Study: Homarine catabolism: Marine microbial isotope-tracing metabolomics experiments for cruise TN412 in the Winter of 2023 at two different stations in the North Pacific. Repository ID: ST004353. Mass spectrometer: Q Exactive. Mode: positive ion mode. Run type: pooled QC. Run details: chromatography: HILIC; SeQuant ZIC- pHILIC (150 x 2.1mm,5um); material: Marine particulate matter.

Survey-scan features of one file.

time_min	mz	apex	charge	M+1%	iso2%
0.04	149.023	2.2e5	-	-	-
0.04	127.112	1.6e5	-	-	-
0.04	142.996	1.4e5	-	-	-
0.04	153.055	1.4e5	-	-	-
0.04	111.117	1.4e5	-	-	-
0.04	213.077	1.1e5	-	-	-
0.04	171.138	1.1e5	-	-	-
0.04	186.022	1.0e5	-	-	-
0.04	215.164	1.0e5	-	-	-
0.04	149.045	9.2e4	-	-	-
0.04	71.086	7.7e4	-	-	-
0.06	121.101	2.3e5	-	-	-
0.06	135.117	2.3e5	-	-	-
0.06	113.060	1.8e5	-	-	-
0.06	208.043	8.3e4	-	-	-
0.06	199.169	6.3e4	-	-	-
0.06	225.061	5.3e4	-	-	-
0.07	184.043	8.2e4	-	-	-
0.07	214.254	7.4e4	-	-	-
0.07	230.085	6.4e4	-	-	-
0.07	217.097	6.1e4	-	-	-
0.07	198.185	4.0e4	-	-	-
0.09	228.069	2.7e5	-	-	-
0.09	102.055	1.7e5	-	-	-
0.09	391.284	1.7e5	-	-	-
0.09	175.054	1.5e5	-	-	-
0.10	68.050	1.1e5	-	-	-
0.14	705.839	2.9e5	-	-	-
0.14	369.135	2.8e5	-	-	-
0.14	581.838	2.7e5	-	-	-
0.14	747.831	2.6e5	-	-	-
0.14	623.829	2.6e5	-	-	-
0.14	435.856	2.5e5	-	-	-
0.14	862.812	2.5e5	-	-	-
0.14	717.331	2.5e5	-	-	-
0.14	130.086	2.4e5	-	-	-
0.14	804.758	2.4e5	-	-	-
0.14	789.821	2.3e5	-	-	-
0.14	169.950	2.1e5	-	-	-
0.14	398.885	1.9e5	-	-	-
0.14	561.828	1.9e5	-	-	-
0.14	423.157	1.8e5	-	-	-
0.14	487.868	1.7e5	-	-	-
0.14	812.304	1.3e5	-	-	-
0.14	438.193	1.2e5	-	-	-
0.14	138.969	9.1e4	-	-	-
0.15	410.161	2.7e5	-	-	-
0.15	665.821	2.5e5	-	-	-
0.15	791.793	2.0e5	-	-	-
0.15	742.757	1.5e5	-	-	-
0.15	844.775	1.4e5	-	-	-
0.15	833.785	1.4e5	-	-	-
0.15	603.820	1.2e5	-	-	-
0.15	550.869	6.8e4	-	-	-
0.17	749.803	1.9e5	-	-	-
0.17	707.812	1.9e5	-	-	-
0.17	354.099	1.8e5	-	-	-
0.17	728.322	1.6e5	-	-	-
0.17	602.348	1.5e5	-	-	-
0.17	354.896	1.4e5	-	-	-
0.17	499.829	1.4e5	-	-	-
0.17	770.313	1.3e5	-	-	-
0.17	605.793	1.2e5	-	-	-
0.17	140.107	1.1e5	-	-	-
0.17	438.834	1.1e5	-	-	-
0.17	831.812	9.9e4	-	-	-
0.17	644.340	9.3e4	-	-	-
0.17	634.850	7.9e4	-	-	-
0.17	124.036	6.8e4	-	-	-
0.18	720.776	2.9e5	-	-	-
0.18	782.777	2.7e5	-	-	-
0.18	760.794	2.7e5	-	-	-
0.18	550.838	1.8e5	-	-	-
0.18	89.108	1.8e5	-	-	-
0.18	764.739	1.7e5	-	-	-
0.18	634.821	1.7e5	-	-	-
0.18	686.332	1.3e5	-	-	-
0.18	178.123	1.2e5	-	-	-
0.18	408.146	1.2e5	-	-	-
0.18	209.973	8.4e4	-	-	-
0.20	90.092	2.8e5	-	-	-
0.20	447.850	2.4e5	-	-	-
0.20	465.887	1.5e5	-	-	-
0.20	80.050	1.4e5	-	-	-
0.20	656.802	1.4e5	-	-	-
0.20	553.814	1.3e5	-	-	-
0.20	843.303	1.0e5	-	-	-
0.20	645.812	1.0e5	-	-	-
0.20	509.850	9.7e4	-	-	-
0.20	257.153	8.4e4	-	-	-
0.20	340.268	6.6e4	-	-	-
0.21	527.887	1.7e5	-	-	-
0.21	170.950	1.7e5	-	-	-
0.21	382.878	1.6e5	-	-	-
0.21	382.130	1.0e5	-	-	-
0.21	60.082	8.7e4	-	-	-
0.24	88.113	1.1e5	-	-	-
0.24	86.097	1.1e5	-	-	-
0.27	317.916	7.9e4	-	-	-
0.27	358.881	6.8e4	-	-	-
